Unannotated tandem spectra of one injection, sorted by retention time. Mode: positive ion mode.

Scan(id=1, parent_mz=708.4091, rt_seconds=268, msms={146.0601: 9, 279.1291: 2, 299.1378: 3, 310.1748: 5, 311.1740: 3, 336.1491: 3, 353.0989: 11, 365.1378: 2, 375.1759: 2, 396.2424: 2, 421.1854: 3, 455.2208: 2, 466.2089: 10, 483.2351: 2, 704.3956: 4, 705.4081: 17, 706.4107: 4, 708.4066: 100})

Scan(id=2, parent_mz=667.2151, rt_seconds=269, msms={337.0661: 5, 337.1042: 54, 338.1066: 10, 353.0992: 100, 354.1031: 25, 355.1016: 6})

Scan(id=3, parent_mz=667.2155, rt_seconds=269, msms={267.0540: 3, 337.1042: 57, 338.1045: 15, 353.0986: 100, 354.1049: 22, 355.1074: 7})

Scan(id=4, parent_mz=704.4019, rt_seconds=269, msms={146.0596: 13, 182.0807: 7, 222.1815: 13, 228.0921: 7, 290.1511: 9, 297.2776: 7, 310.1743: 17, 311.1924: 10, 336.1586: 9, 365.1388: 17, 401.0833: 6, 410.1968: 8, 425.0884: 6, 455.2280: 12, 466.2136: 9, 511.2824: 7, 702.4076: 6, 704.4037: 100})

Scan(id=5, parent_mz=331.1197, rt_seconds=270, msms={121.0288: 18, 149.0590: 100, 150.0610: 7, 165.0548: 36, 166.0601: 9})

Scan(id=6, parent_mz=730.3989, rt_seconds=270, msms={109.0691: 21, 121.0977: 25, 165.1367: 21, 192.0652: 24, 222.1844: 22, 266.1003: 21, 279.1265: 28, 281.1097: 26, 387.1751: 28, 399.2232: 22, 422.2347: 25, 438.2124: 31, 462.0230: 24, 466.2034: 29, 499.7992: 23, 528.8307: 21, 573.7357: 21, 730.3890: 100})

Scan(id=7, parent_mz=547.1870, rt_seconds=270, msms={95.0865: 5, 209.1420: 5, 227.1376: 5, 233.0797: 15, 285.1097: 5, 315.1514: 5, 337.1037: 100, 338.1086: 34, 339.1146: 9, 358.8678: 5, 359.1646: 4, 364.1563: 6, 373.1001: 5, 392.0622: 4, 425.1662: 5, 447.1046: 5, 525.0234: 8, 545.2413: 5})

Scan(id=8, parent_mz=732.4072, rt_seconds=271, msms={112.0928: 2, 118.0603: 2, 131.0866: 3, 146.0569: 2, 159.0890: 2, 222.1852: 4, 228.1009: 4, 240.1104: 2, 322.1727: 2, 337.1056: 2, 373.0959: 2, 407.1548: 2, 419.2320: 2, 438.2173: 3, 466.2080: 8, 467.2126: 3, 730.3945: 6, 732.4073: 100})

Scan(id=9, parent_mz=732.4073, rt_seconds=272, msms={115.0865: 3, 214.1044: 2, 222.1883: 5, 257.1392: 2, 259.1126: 2, 280.3504: 2, 306.1183: 2, 321.1597: 4, 332.1297: 2, 382.0963: 3, 424.1815: 3, 449.1766: 2, 466.2071: 12, 467.2081: 4, 499.1406: 3, 715.3890: 2, 729.2719: 2, 732.4080: 100})

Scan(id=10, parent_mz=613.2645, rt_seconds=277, msms={120.0786: 10, 292.0786: 11, 315.1250: 13, 316.1349: 9, 331.1958: 9, 349.1867: 13, 365.1709: 10, 366.1341: 10, 417.0624: 9, 450.1982: 10, 489.9946: 10, 540.2297: 9, 562.4867: 9, 610.2463: 13, 610.7700: 13, 611.2526: 11, 611.3472: 14, 613.2658: 100})

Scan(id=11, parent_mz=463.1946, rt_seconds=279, msms={129.0645: 2, 166.0793: 2, 191.1036: 2, 233.0764: 2, 235.0844: 2, 247.0476: 2, 269.1032: 2, 331.2096: 2, 337.0437: 2, 347.1063: 12, 348.1047: 2, 349.1143: 2, 443.1812: 2, 448.6635: 2, 449.0598: 2, 461.2070: 2, 461.2922: 4, 463.1946: 100})

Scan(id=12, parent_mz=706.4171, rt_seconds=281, msms={84.0787: 2, 146.0605: 9, 155.0792: 4, 224.1987: 6, 245.1251: 3, 273.1246: 4, 274.1548: 4, 290.1509: 6, 310.1753: 12, 311.1823: 4, 336.1549: 4, 365.1365: 11, 397.2490: 7, 398.2525: 3, 410.2027: 3, 455.2281: 13, 704.4023: 4, 706.4169: 100})

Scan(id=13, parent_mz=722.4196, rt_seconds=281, msms={105.0501: 11, 149.0640: 12, 171.1167: 11, 277.1007: 13, 357.1755: 14, 405.2285: 12, 407.2096: 16, 441.1938: 13, 465.0745: 14, 467.2187: 12, 484.1430: 16, 625.7816: 12, 657.2753: 12, 706.4045: 13, 719.2657: 13, 719.3128: 13, 720.3997: 13, 722.4186: 100})

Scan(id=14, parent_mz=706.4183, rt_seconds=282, msms={127.0878: 3, 129.0997: 5, 146.0600: 12, 155.0822: 3, 252.1984: 4, 273.1230: 3, 274.1547: 4, 290.1518: 6, 293.1506: 5, 310.1799: 8, 336.1503: 3, 365.1331: 6, 397.2479: 4, 410.2054: 3, 455.2346: 11, 456.2343: 3, 704.3967: 4, 706.4174: 100})

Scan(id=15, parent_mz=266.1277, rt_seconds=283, msms={89.0261: 18, 128.9853: 17, 140.0049: 26, 149.0097: 34, 154.0033: 42, 155.0459: 21, 163.0087: 61, 167.0572: 19, 182.0347: 100, 190.9904: 16, 191.0358: 31, 201.0412: 38, 207.0536: 17, 210.0687: 57, 211.1053: 15, 219.0543: 81, 237.0691: 53, 247.1531: 16})

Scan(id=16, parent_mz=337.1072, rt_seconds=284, msms={133.0191: 1, 181.0445: 1, 269.1360: 1, 291.0977: 1, 305.1242: 1, 335.2188: 12, 337.1041: 100})

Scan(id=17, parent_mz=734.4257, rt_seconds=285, msms={146.0618: 3, 214.1057: 1, 224.2009: 2, 234.0876: 1, 259.1097: 1, 301.1324: 1, 321.1556: 1, 338.1820: 1, 339.2529: 1, 438.2154: 1, 439.2105: 1, 451.0535: 1, 466.2038: 4, 467.2065: 1, 553.2781: 1, 692.3950: 2, 732.4124: 2, 734.4246: 100})

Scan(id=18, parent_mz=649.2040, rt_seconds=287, msms={335.0862: 21, 336.0911: 5, 337.1046: 100, 338.1070: 19})

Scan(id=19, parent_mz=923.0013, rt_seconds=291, msms={245.9388: 11, 247.9314: 19, 248.9144: 7, 250.9111: 7, 319.9340: 13, 321.9267: 24, 339.9427: 8, 341.9425: 7, 433.9411: 10, 453.9479: 14, 545.9628: 11, 565.9625: 24, 675.9827: 8, 677.9778: 54, 678.9636: 12, 789.9915: 85, 790.9925: 18, 923.0119: 100})

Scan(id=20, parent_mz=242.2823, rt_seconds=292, msms={81.0692: 12, 113.0878: 7, 123.0787: 9, 127.1114: 5, 165.0821: 5, 173.0589: 6, 181.0895: 7, 204.9184: 5, 212.9362: 4, 219.1235: 7, 223.1681: 5, 223.9765: 7, 225.1791: 8, 242.2829: 100})

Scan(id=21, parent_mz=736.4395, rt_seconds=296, msms={75.9684: 3, 139.1118: 3, 176.1104: 5, 193.0984: 3, 240.1196: 3, 314.1794: 6, 369.0360: 3, 389.2192: 4, 397.1701: 3, 421.1819: 4, 466.1658: 4, 466.2079: 3, 519.2911: 3, 553.2599: 4, 613.2925: 4, 613.7563: 4, 734.4902: 4, 736.4415: 100})

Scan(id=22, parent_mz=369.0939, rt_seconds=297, msms={105.0333: 4, 129.0651: 3, 149.0596: 19, 150.0531: 4, 158.9922: 3, 187.1571: 3, 217.0470: 100, 218.0456: 12, 351.2238: 4, 355.2649: 3, 367.1394: 4, 369.0914: 55})

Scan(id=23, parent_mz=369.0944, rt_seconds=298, msms={95.0866: 6, 105.0336: 5, 124.0488: 5, 141.0186: 4, 149.0612: 16, 216.9069: 6, 216.9648: 5, 217.0461: 100, 218.0528: 11, 251.0761: 4, 251.1024: 9, 283.1695: 4, 299.1285: 4, 313.2555: 5, 349.1902: 7, 367.1063: 5, 367.1465: 17, 369.0899: 56})

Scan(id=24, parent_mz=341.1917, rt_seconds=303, msms={105.0337: 25, 150.0419: 6, 163.0756: 100, 164.0763: 9, 165.0901: 11, 185.0043: 5, 196.1379: 5, 203.0562: 5, 208.0510: 5, 209.0634: 5, 222.1248: 8, 228.1478: 6, 249.1448: 6, 271.1165: 7, 309.1209: 7, 339.1111: 25, 339.2316: 6, 341.1941: 38})

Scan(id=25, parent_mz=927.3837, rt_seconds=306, msms={187.1098: 4, 247.9288: 4, 365.2191: 5, 437.1930: 4, 567.2547: 5, 627.2721: 4, 678.9694: 4, 687.3080: 7, 790.9946: 4, 807.3441: 8, 808.3750: 4, 867.3644: 16, 868.3607: 9, 869.3710: 5, 922.9362: 5, 923.0159: 42, 924.0160: 20, 927.3844: 100})

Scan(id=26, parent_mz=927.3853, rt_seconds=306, msms={305.1927: 4, 365.2126: 4, 366.2057: 3, 507.2423: 5, 678.9796: 4, 687.3110: 3, 747.3150: 4, 790.9846: 4, 807.3461: 7, 867.3041: 3, 867.3588: 13, 868.3646: 7, 869.3835: 3, 922.0203: 4, 923.0154: 35, 923.9471: 4, 924.0159: 10, 927.3823: 100})

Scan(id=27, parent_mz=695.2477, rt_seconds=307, msms={337.1062: 23, 338.1141: 3, 381.1302: 100, 382.1308: 21, 383.1432: 5})

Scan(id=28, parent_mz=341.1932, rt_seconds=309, msms={95.0848: 5, 105.0339: 34, 108.9735: 5, 137.0982: 5, 163.0455: 5, 163.0732: 88, 169.0403: 5, 183.1031: 6, 190.9642: 6, 269.1323: 4, 277.2162: 6, 279.1239: 5, 293.1326: 4, 296.1235: 5, 332.1463: 5, 339.0689: 8, 339.1094: 10, 341.1928: 100})

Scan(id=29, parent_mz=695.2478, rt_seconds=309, msms={337.1030: 25, 338.1067: 5, 357.1722: 3, 381.1304: 100, 382.1339: 24, 384.1341: 4, 395.1689: 4})

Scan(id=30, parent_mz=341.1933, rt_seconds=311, msms={95.0202: 2, 105.0334: 5, 151.1114: 2, 163.0742: 42, 164.0775: 3, 167.0707: 2, 179.1874: 2, 237.9328: 2, 240.2438: 2, 285.1240: 2, 287.1047: 2, 307.2310: 2, 319.1268: 2, 337.0983: 2, 339.1102: 10, 339.1838: 3, 339.2588: 4, 341.1933: 100})

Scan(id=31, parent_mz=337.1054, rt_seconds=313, msms={201.1492: 1, 233.0589: 1, 263.0658: 1, 319.2166: 1, 320.2228: 1, 335.1715: 1, 335.2199: 10, 337.1040: 100})

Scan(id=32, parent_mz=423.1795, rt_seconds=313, msms={81.0715: 9, 121.0312: 10, 123.0419: 11, 123.0797: 9, 163.0745: 15, 191.0493: 9, 251.0880: 12, 256.0142: 10, 265.1182: 12, 313.2079: 17, 342.1824: 17, 353.2801: 10, 372.1148: 9, 379.9993: 9, 402.1563: 10, 413.8024: 16, 421.2445: 9, 423.1786: 100})

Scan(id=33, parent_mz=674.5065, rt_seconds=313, msms={117.0908: 10, 133.1059: 8, 149.0638: 10, 175.1331: 10, 228.1418: 8, 271.2088: 8, 335.2136: 11, 337.1026: 51, 363.1192: 29, 365.0916: 9, 365.1345: 100, 365.2220: 13, 366.1400: 12, 367.2172: 10, 574.5333: 10, 657.4725: 9, 672.3256: 9, 674.4972: 42})

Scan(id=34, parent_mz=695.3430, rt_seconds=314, msms={103.0557: 4, 120.0797: 4, 146.0592: 17, 182.0837: 3, 197.1312: 4, 222.1503: 4, 293.1222: 5, 294.1349: 5, 337.1039: 39, 338.1105: 4, 367.2001: 4, 379.1174: 18, 380.1191: 10, 381.1309: 100, 382.1337: 21, 474.2013: 9, 693.4454: 5, 695.3480: 12})

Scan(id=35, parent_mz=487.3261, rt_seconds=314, msms={123.0782: 8, 154.9398: 8, 163.0724: 12, 174.1304: 7, 183.0768: 7, 184.0936: 7, 261.1085: 10, 271.1047: 8, 273.1907: 9, 362.2429: 9, 419.1785: 7, 425.1051: 7, 430.3073: 8, 445.2709: 10, 448.9848: 8, 471.7585: 9, 475.1993: 12, 487.3232: 100})

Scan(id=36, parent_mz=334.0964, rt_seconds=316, msms={105.0333: 10, 149.0593: 100, 150.0630: 14, 334.0967: 19})

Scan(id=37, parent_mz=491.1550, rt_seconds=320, msms={105.0336: 9, 149.0598: 20, 179.0012: 3, 197.0129: 5, 215.0220: 5, 334.0964: 100, 335.0988: 10, 371.0809: 5, 475.1067: 8})

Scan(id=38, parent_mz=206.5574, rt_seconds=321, msms={95.0491: 3, 105.0329: 100, 106.0376: 10, 109.0411: 4, 150.9841: 5, 160.9906: 8, 165.1113: 13, 166.0952: 3, 179.0004: 13, 179.9991: 4, 195.0482: 19, 197.0108: 25, 198.0152: 7, 204.0593: 10})

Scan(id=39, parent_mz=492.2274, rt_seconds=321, msms={105.0332: 8, 149.0596: 19, 160.9908: 4, 179.0012: 5, 197.0122: 8, 215.0220: 5, 334.0964: 100, 335.0989: 8, 336.0927: 3, 371.0800: 5, 475.1075: 11})

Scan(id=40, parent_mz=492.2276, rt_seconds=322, msms={105.0336: 7, 149.0592: 20, 179.0027: 5, 197.0101: 5, 215.0212: 6, 334.0964: 100, 335.1007: 12, 336.0961: 4, 371.0778: 3, 475.1044: 9})

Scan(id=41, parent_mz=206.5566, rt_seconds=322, msms={77.0370: 6, 95.0549: 5, 105.0331: 100, 106.0356: 12, 107.0386: 3, 124.0877: 6, 154.9839: 3, 165.1109: 19, 173.1326: 3, 179.0018: 17, 179.1121: 4, 185.0244: 4, 187.1142: 5, 195.0458: 21, 197.0126: 23, 198.0158: 3, 199.0450: 4, 204.0545: 10})

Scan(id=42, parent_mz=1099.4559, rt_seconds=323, msms={157.0999: 3, 169.0993: 5, 187.1065: 4, 259.1451: 3, 417.2420: 5, 679.3065: 3, 680.3207: 3, 739.3356: 3, 740.3369: 4, 859.3574: 3, 919.3985: 5, 979.4018: 9, 980.4191: 6, 1039.4379: 11, 1040.4301: 7, 1041.4362: 3, 1095.5044: 3, 1099.4595: 100})

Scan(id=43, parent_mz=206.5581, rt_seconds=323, msms={95.0491: 5, 105.0333: 100, 106.0354: 4, 124.0843: 5, 150.9858: 4, 160.9864: 5, 165.1118: 13, 179.0001: 16, 186.0416: 3, 195.0491: 36, 196.0543: 6, 196.1249: 4, 197.0111: 21, 204.0525: 15})

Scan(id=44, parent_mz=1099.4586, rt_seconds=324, msms={119.0837: 3, 221.1379: 5, 357.2228: 3, 359.2005: 4, 417.2453: 5, 440.2857: 4, 619.2839: 3, 799.3365: 4, 800.3560: 3, 859.3700: 4, 860.3745: 3, 919.4099: 8, 979.4202: 8, 980.4257: 4, 1039.4229: 13, 1040.4330: 8, 1041.4365: 4, 1099.4604: 100})

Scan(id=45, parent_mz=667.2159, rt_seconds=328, msms={337.1044: 100, 338.1068: 22, 339.2532: 5, 353.0997: 10, 355.2147: 6, 373.2272: 15})

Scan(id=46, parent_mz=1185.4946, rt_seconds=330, msms={325.1905: 2, 383.2368: 4, 504.2726: 3, 623.3214: 2, 765.3433: 3, 885.3785: 4, 886.3671: 2, 945.4111: 5, 946.4062: 2, 947.4171: 2, 1005.4328: 3, 1006.4429: 3, 1065.4509: 10, 1066.4591: 5, 1067.4553: 4, 1125.4827: 9, 1126.4928: 6, 1185.4952: 100})

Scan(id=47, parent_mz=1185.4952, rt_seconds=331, msms={171.1149: 2, 196.1194: 3, 197.0973: 2, 563.2997: 2, 825.3679: 4, 885.3883: 4, 945.4084: 5, 946.4283: 2, 1005.4373: 5, 1006.4323: 2, 1007.4457: 3, 1065.4591: 9, 1066.4546: 3, 1067.4548: 3, 1125.4642: 6, 1126.4811: 8, 1182.5273: 2, 1185.4930: 100})

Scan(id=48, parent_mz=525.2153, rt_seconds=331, msms={109.0990: 2, 143.0798: 2, 144.0784: 3, 147.0492: 3, 149.0623: 2, 157.0857: 3, 189.1740: 3, 261.1061: 6, 287.1095: 3, 305.0468: 2, 305.0940: 3, 306.0993: 5, 333.0881: 4, 368.1547: 2, 403.1707: 3, 409.1214: 6, 523.2328: 2, 525.2095: 100})

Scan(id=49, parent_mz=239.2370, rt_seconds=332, msms={89.0594: 6, 105.0313: 51, 109.1001: 9, 117.0917: 7, 121.1059: 12, 144.9818: 6, 154.0539: 7, 163.0737: 100, 164.0769: 12, 181.0573: 9, 188.0676: 9, 199.8473: 8, 201.0405: 6, 203.1812: 6, 212.1987: 6, 215.0219: 6, 221.1884: 15, 231.1184: 6})

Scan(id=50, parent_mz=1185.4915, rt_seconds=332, msms={209.1347: 2, 221.1233: 2, 263.1611: 2, 443.2625: 3, 503.2808: 3, 563.2889: 3, 766.3606: 3, 825.3693: 4, 886.4000: 3, 945.3998: 5, 946.4124: 4, 1005.4255: 9, 1065.4513: 9, 1066.4691: 5, 1125.4757: 10, 1126.4905: 3, 1181.5281: 3, 1185.4946: 100})

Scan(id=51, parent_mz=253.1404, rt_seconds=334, msms={79.0539: 7, 95.0865: 6, 99.0778: 6, 121.1070: 8, 135.0902: 6, 181.1566: 7, 191.1468: 5, 201.0233: 5, 207.1494: 6, 208.9355: 7, 210.9210: 9, 215.0865: 7, 217.1815: 8, 219.2113: 10, 234.1317: 10, 235.2143: 9, 242.0354: 7, 253.1428: 100})

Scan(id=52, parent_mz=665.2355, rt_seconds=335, msms={337.1042: 46, 338.1091: 9, 351.1198: 100, 352.1225: 19, 353.1281: 5})

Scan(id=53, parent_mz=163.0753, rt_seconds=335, msms={76.0465: 8, 84.9549: 3, 95.0505: 3, 96.9725: 3, 105.0332: 35, 112.9636: 4, 119.0452: 21, 120.0550: 7, 120.0815: 4, 123.0820: 3, 163.0754: 100})

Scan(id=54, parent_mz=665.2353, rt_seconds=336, msms={337.1053: 55, 338.1071: 12, 351.1197: 100, 352.1220: 17, 353.1271: 5})

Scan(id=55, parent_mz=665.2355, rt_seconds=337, msms={337.1047: 80, 338.1083: 16, 351.1195: 100, 352.1231: 20, 353.1235: 3})

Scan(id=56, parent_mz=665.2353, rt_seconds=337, msms={337.1052: 82, 338.1082: 17, 351.1206: 100, 352.1223: 20, 353.1282: 4})

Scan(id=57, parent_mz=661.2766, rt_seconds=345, msms={135.0954: 4, 235.0383: 11, 291.0978: 9, 292.0964: 11, 337.1046: 58, 338.1058: 11, 345.1841: 26, 346.1783: 4, 347.1593: 100, 348.1618: 13, 349.1628: 4, 349.2318: 4, 365.1367: 7, 452.6755: 4, 469.0750: 4, 615.2400: 4, 645.4333: 4, 659.4247: 4})

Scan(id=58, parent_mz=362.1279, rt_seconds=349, msms={105.0334: 29, 163.0752: 100, 164.0790: 16, 362.1284: 24})

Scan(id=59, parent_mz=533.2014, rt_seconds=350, msms={105.0337: 15, 163.0746: 18, 197.0123: 3, 215.0267: 3, 362.1279: 100, 363.1315: 11, 503.1382: 28, 504.1381: 5})

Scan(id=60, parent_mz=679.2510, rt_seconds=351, msms={337.1042: 100, 338.1072: 20, 365.1360: 56, 366.1382: 12})

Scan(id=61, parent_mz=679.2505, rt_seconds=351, msms={337.1039: 100, 338.1074: 21, 365.1354: 60, 366.1377: 11})

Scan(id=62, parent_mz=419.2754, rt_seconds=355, msms={99.0808: 3, 105.0336: 5, 113.0952: 3, 149.0583: 16, 168.1411: 3, 207.0481: 3, 235.0370: 4, 253.0859: 8, 281.2675: 4, 282.8398: 3, 290.0957: 3, 305.0767: 4, 351.1942: 3, 391.0952: 3, 417.2251: 12, 417.2737: 4, 417.7716: 4, 419.2771: 100})

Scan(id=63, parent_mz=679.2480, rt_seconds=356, msms={337.1038: 59, 338.1113: 9, 365.1362: 100, 366.1391: 27})

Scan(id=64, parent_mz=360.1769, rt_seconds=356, msms={105.0333: 18, 163.0751: 100, 164.0782: 8})

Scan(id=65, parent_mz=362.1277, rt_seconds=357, msms={105.0334: 22, 163.0750: 100, 164.0784: 13, 362.1277: 15})

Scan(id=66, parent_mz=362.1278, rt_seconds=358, msms={105.0334: 27, 163.0752: 100, 164.0787: 16, 301.1076: 3, 362.1282: 11})

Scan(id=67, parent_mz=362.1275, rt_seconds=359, msms={105.0331: 24, 163.0753: 100, 164.0782: 15, 301.1093: 4, 362.1281: 12})

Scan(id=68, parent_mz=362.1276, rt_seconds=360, msms={105.0334: 21, 163.0753: 100, 164.0786: 13, 301.1101: 4, 362.1278: 13})

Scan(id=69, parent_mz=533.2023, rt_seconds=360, msms={105.0330: 11, 163.0753: 19, 179.0012: 3, 197.0125: 4, 215.0214: 4, 301.1091: 4, 362.1274: 100, 363.1298: 12, 399.1107: 9, 503.1364: 15, 504.1403: 4, 521.1453: 3})

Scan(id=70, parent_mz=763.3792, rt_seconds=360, msms={146.9797: 3, 321.1421: 9, 365.1362: 14, 366.1388: 4, 421.2320: 100, 422.2359: 20})

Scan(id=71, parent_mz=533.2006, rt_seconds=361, msms={105.0335: 10, 163.0749: 15, 179.0016: 4, 197.0125: 5, 215.0232: 4, 301.1106: 4, 362.1280: 100, 363.1317: 11, 364.1263: 3, 399.1127: 8, 503.1386: 15, 504.1417: 5, 521.1498: 5})

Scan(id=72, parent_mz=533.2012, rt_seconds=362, msms={105.0330: 13, 163.0748: 16, 179.0014: 4, 197.0115: 5, 215.0225: 4, 301.1094: 6, 362.1276: 100, 363.1295: 9, 399.1114: 9, 503.1395: 16, 504.1400: 5, 521.1479: 7})

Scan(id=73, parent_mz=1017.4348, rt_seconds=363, msms={163.0752: 7, 276.9662: 3, 294.9764: 4, 365.1364: 13, 375.0452: 7, 497.0735: 5, 553.2490: 9, 675.2885: 100, 676.2903: 36, 677.2902: 12, 679.2748: 4, 679.3579: 3, 693.3000: 5, 1013.6121: 16, 1014.1160: 14, 1014.6124: 8, 1015.6212: 3, 1017.4349: 10})

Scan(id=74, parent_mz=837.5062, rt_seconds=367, msms={89.0596: 5, 133.0854: 10, 144.0774: 2, 165.0921: 2, 166.0912: 2, 177.1123: 5, 221.1390: 2, 247.2034: 3, 291.2290: 2, 451.2335: 2, 826.5038: 2, 827.0187: 2, 833.5546: 2, 834.0508: 2, 834.4870: 4, 835.0259: 34, 835.5280: 39, 837.5026: 100})

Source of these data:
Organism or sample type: Homo sapiens
Instrument: maXis
Study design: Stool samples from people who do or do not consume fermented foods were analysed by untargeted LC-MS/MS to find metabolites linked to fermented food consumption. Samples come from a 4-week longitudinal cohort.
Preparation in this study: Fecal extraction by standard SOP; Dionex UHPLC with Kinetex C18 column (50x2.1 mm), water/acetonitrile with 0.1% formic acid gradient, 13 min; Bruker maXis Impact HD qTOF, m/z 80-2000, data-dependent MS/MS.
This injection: material: feces
Dataset: Danone fermentation study
